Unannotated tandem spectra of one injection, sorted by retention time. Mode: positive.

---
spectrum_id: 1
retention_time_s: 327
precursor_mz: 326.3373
masses: [326.3388,324.3320,312.8756,311.1597,311.1252,287.2007,269.8642,248.8985,200.0679,133.0854,95.0863]
heights: [100,3,6,6,5,4,6,8,1,7,6]

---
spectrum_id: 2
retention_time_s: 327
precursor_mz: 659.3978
masses: [659.4044,657.4594,657.4036,657.3207,656.9324,611.3424,501.2250,449.2996,353.8333,331.8967,257.1737,211.0619,191.1252,177.1104]
heights: [100,10,9,7,19,6,6,7,7,9,9,8,8,7]

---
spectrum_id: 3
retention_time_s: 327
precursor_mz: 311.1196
masses: [293.2290,293.2030,292.9252,279.1555,274.9032,272.8919,236.1258,142.9381]
heights: [25,27,25,29,40,40,45,100]

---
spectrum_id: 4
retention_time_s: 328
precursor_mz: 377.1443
masses: [375.1071,361.1400,359.3495,359.1412,351.8890,342.1382,341.1282,330.8849,323.1204,305.1089,277.1398,275.3344,259.1330,172.9552]
heights: [8,7,8,37,11,10,100,9,13,8,8,11,8,8]

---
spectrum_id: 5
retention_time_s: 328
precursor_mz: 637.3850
masses: [637.3938,635.4195,634.9193,634.3937,621.3834,621.0142,571.8509,535.3156,471.1925,425.3382,317.1747,191.1256,161.1175,103.0766]
heights: [100,18,12,12,10,10,10,10,13,11,10,10,18,21]

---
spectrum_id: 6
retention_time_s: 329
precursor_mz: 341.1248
masses: [341.1293,339.3527,339.2353,339.1570,305.1123,280.9436,273.1208,267.1660,241.0745,190.9508,174.9731,172.9405,136.9483,136.9190]
heights: [100,22,24,21,36,27,24,24,26,51,27,28,24,48]

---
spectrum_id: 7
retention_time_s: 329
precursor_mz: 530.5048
masses: [528.3711,523.8667,522.9288,516.5059,511.4422,507.9876,505.4034,498.4845,407.2744,375.8664,372.2674,361.1982,133.0839,131.1017]
heights: [44,62,45,44,38,38,40,100,42,38,51,48,50,40]

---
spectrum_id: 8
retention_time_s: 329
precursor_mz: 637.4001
masses: [637.3924,538.5226,439.7546,407.2975,379.7713,354.9427,318.8393,307.0290,299.2018,232.0497,211.0900,150.0049,117.0855,90.0612]
heights: [100,24,20,19,26,21,22,18,18,26,22,21,22,18]

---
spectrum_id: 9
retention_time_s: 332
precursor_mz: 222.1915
masses: [207.8254,206.1818,197.1770,196.1679,190.1660,176.0182,90.9737]
heights: [19,87,68,100,91,65,90]

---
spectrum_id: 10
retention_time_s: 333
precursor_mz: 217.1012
masses: [217.1043,205.9749,201.1117,201.0412,197.1155]
heights: [100,13,13,9,7]

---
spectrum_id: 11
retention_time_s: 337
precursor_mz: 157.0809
masses: [157.0837,154.4962,142.9818,137.9743]
heights: [100,20,25,22]

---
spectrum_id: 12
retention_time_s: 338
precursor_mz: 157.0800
masses: [157.0811,111.9682]
heights: [100,10]

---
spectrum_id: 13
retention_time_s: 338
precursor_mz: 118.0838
masses: [118.0848,106.0198,100.0246]
heights: [100,13,14]

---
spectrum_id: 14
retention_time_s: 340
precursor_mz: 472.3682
masses: [470.3262,437.3296,368.3440,354.2713,328.6628,327.2332,312.6823,303.1417,280.2256,262.1329,261.1322,261.0924,196.1318,184.1378]
heights: [35,39,49,40,63,36,37,82,35,37,100,43,35,35]

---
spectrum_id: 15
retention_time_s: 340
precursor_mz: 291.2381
masses: [291.2415,274.2150,273.1891,269.9871,253.9229,227.0528,224.8879,211.0883,174.9692,167.1204,141.1022,121.0965,93.0672,87.0563]
heights: [100,16,9,12,11,7,11,6,11,9,9,5,9,7]

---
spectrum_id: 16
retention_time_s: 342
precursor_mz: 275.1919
masses: [275.1960,273.2256,272.0546,258.2138,238.9550,212.9184,201.1777,197.1427,190.1238,183.1699]
heights: [100,12,4,15,12,12,16,16,14,13]

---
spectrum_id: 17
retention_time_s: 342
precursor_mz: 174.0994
masses: [174.1014,156.9574,155.9908,138.9626,135.9395,129.0706]
heights: [67,70,88,100,54,60]

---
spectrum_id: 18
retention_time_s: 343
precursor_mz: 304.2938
masses: [304.2978,296.9147,286.9563,213.2409,212.2592,212.2332,189.0208,147.1174,92.0577,91.0529]
heights: [100,1,1,1,2,11,1,1,1,7]

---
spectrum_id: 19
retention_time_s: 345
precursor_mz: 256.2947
masses: [240.2619,236.9305,226.9503,220.0839,197.9475,196.1065,193.0311,181.1596,167.1408,157.0860]
heights: [75,44,40,48,100,62,10,39,61,59]

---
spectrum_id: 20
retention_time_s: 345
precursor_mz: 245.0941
masses: [245.0961,242.9654,228.2287,195.1953,107.0857]
heights: [100,14,13,10,21]

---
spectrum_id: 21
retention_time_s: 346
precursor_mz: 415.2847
masses: [415.2839,413.2523,409.3688,397.3546,368.8827,357.2686,356.2592,355.2641,344.8496,339.8470,337.8622,327.8745,315.2473,275.8525]
heights: [54,16,13,18,19,15,55,100,13,17,15,13,20,20]

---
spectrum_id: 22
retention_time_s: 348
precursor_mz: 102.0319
masses: [97.0286,88.0211,84.9595,79.0153]
heights: [100,54,38,12]

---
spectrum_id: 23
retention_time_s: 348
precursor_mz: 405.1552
masses: [405.1596,388.9110,387.1586,369.1418,361.0164,352.1335,351.1301,343.0060,328.9150,304.1577,303.1632,277.0009,264.9255,192.0957]
heights: [100,11,23,17,10,18,15,10,10,11,17,26,14,12]

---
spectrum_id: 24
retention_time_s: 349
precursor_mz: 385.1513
masses: [367.1456,360.7591,306.2048,305.1972,295.1510,288.1358,287.1883,279.1726,275.1516,269.1802,261.1685,259.1582,243.1629,223.1436]
heights: [100,18,20,46,13,12,41,17,14,19,24,17,47,14]

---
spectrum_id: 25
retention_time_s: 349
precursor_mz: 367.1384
masses: [365.1344,344.8785,341.1304,289.2277,287.1862,279.1855,277.1670,269.1744,261.1665,244.1669,241.1533,225.1484,190.9507,175.1294]
heights: [96,51,37,27,88,73,27,39,100,51,52,49,25,27]

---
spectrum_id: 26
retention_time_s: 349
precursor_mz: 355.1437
masses: [337.2558,329.8662,317.2032,299.1098,296.2930,273.8468,242.9023,233.0797,190.9509,142.9395,119.0971,111.0790,81.0757,79.0224]
heights: [37,100,60,28,48,77,47,39,42,44,66,52,71,61]

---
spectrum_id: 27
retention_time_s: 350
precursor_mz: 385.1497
masses: [385.1533,368.1577,367.1485,323.2064,312.1710,305.2032,305.1203,287.1867,279.1833,269.1841,261.1751,243.1595,235.1181,162.0143]
heights: [100,11,96,10,10,21,9,42,9,9,17,12,8,9]

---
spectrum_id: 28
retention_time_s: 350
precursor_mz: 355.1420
masses: [353.2465,341.0484,338.1362,336.9031,334.9250,308.9050,297.1765,296.2967,288.9275,280.1697,263.0726,245.2216,243.2047,105.0739]
heights: [88,73,66,58,87,65,81,100,78,95,63,64,68,90]

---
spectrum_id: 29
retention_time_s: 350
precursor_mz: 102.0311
masses: [97.0291,88.5300,84.9583,82.2174,81.1405,77.8248]
heights: [37,32,100,14,7,19]

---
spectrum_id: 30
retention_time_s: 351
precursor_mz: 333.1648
masses: [331.1875,325.2151,322.9296,313.9350,313.1826,294.2329,277.1199,254.2160,253.2146,226.2122,211.2010,188.0338]
heights: [12,11,3,8,6,8,3,8,100,10,6,3]

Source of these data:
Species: Homo sapiens
Mass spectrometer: maXis
Study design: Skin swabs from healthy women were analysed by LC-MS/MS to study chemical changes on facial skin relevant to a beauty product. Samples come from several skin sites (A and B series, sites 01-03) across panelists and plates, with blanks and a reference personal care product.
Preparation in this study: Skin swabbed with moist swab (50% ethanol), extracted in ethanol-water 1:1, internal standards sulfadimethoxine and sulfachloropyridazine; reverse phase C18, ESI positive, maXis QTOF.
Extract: ethanol-water 1:1
Material: facial skin swab
Clinical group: healthy
Method: C18 reverse phase, ESI positive, maXis
Title: Shiseido skin samples
